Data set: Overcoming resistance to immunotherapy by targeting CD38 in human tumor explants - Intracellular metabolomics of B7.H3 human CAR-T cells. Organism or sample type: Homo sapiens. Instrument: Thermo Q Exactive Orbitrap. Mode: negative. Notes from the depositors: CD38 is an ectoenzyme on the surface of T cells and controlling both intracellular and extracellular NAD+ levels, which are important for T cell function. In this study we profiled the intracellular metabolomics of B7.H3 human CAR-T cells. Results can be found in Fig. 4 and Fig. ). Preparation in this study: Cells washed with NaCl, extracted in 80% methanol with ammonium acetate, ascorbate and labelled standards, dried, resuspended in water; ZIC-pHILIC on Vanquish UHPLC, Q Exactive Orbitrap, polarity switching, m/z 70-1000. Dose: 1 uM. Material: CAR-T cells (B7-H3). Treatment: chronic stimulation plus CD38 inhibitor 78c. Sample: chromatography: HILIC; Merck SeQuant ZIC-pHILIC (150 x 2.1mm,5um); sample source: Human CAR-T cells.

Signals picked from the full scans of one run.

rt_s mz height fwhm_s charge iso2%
38 167.057 3.8e5 5 - -
38 310.902 3.7e5 7 - -
38 192.041 3.6e5 7 - -
38 216.052 3.5e5 10 - -
38 188.046 3.4e5 6 - -
38 141.067 3.4e5 10 - -
38 144.020 3.4e5 5 - -
38 173.957 3.2e5 5 - -
38 208.073 3.1e5 5 - -
38 174.042 3.1e5 5 - -
38 112.040 2.9e5 5 - -
38 201.042 2.9e5 5 - -
38 110.024 2.9e5 5 - -
38 174.031 2.7e5 5 - -
38 126.019 2.7e5 5 - -
38 161.036 2.4e5 5 - -
38 139.015 2.4e5 5 - -
38 239.068 2.4e5 8 - -
38 227.093 2.4e5 11 - -
38 186.042 2.3e5 6 - -
38 178.026 2.3e5 5 - -
38 228.052 2.3e5 5 - -
38 238.073 2.2e5 8 - -
38 226.109 2.2e5 5 - -
38 194.940 2.1e5 5 - -
38 197.047 2.1e5 10 - -
38 124.040 2.1e5 6 - -
38 198.042 1.9e5 6 - -
38 114.019 1.8e5 5 - -
38 141.021 1.8e5 5 - -
38 227.057 1.8e5 7 - -
38 208.062 1.7e5 10 - -
43 132.056 8.1e5 5 - -
43 292.891 2.0e5 8 - -
47 132.056 1.0e6 5 - -
47 121.052 4.6e5 5 - -
47 171.067 4.5e5 5 - -
47 118.041 3.4e5 6 - -
47 130.041 3.1e5 6 - -
47 189.078 1.9e5 6 - -
56 132.056 1.5e6 5 - -
56 145.052 1.0e6 5 - -
56 131.036 1.0e6 5 - -
56 122.036 9.3e5 5 - -
56 148.051 9.2e5 5 - -
56 133.052 7.4e5 5 - -
56 163.062 7.2e5 5 - -
56 121.052 7.1e5 5 - -
56 171.067 7.0e5 5 - -
56 118.041 6.4e5 5 - -
56 175.062 5.6e5 5 - -
56 157.052 5.5e5 5 - -
56 136.051 5.4e5 5 - -
56 130.041 5.1e5 5 - -
56 159.067 5.0e5 5 - -
56 147.067 4.6e5 5 - -
56 232.924 4.5e5 5 - -
56 119.025 4.3e5 5 - -
56 187.062 4.1e5 5 - -
56 189.078 4.1e5 5 - -
56 202.073 3.6e5 5 - -
56 162.067 3.5e5 5 - -
56 150.067 3.4e5 5 - -
56 172.062 3.4e5 5 - -
56 186.078 3.3e5 5 - -
56 173.046 3.3e5 5 - -
56 160.051 3.2e5 5 - -
56 133.040 3.2e5 5 - -
56 177.078 3.0e5 5 - -
56 149.046 3.0e5 5 - -
56 161.047 3.0e5 5 - -
56 198.078 2.9e5 5 - -
56 216.089 2.8e5 5 - -
56 121.040 2.8e5 5 - -
56 146.036 2.6e5 5 - -
56 173.083 2.6e5 6 - -
56 137.035 2.5e5 5 - -
56 179.057 2.5e5 7 - -
56 214.073 2.5e5 5 - -
56 228.089 2.5e5 6 - -
56 166.061 2.4e5 5 - -
56 178.062 2.4e5 6 - -
56 201.078 2.4e5 5 - -
56 135.067 2.4e5 5 - -
56 164.046 2.3e5 5 - -
56 174.067 2.3e5 5 - -
56 191.057 2.2e5 5 - -
56 205.073 2.2e5 11 - -
56 190.073 2.0e5 7 - -
56 176.046 2.0e5 5 - -
56 200.094 1.9e5 5 - -
56 184.062 1.9e5 5 - -
56 225.089 1.8e5 7 - -
56 210.078 1.8e5 5 - -
56 146.072 1.8e5 5 - -
56 138.067 1.8e5 5 - -
56 144.056 1.8e5 5 - -
56 217.072 1.8e5 11 - -
56 108.056 1.8e5 5 - -
56 123.020 1.8e5 5 - -
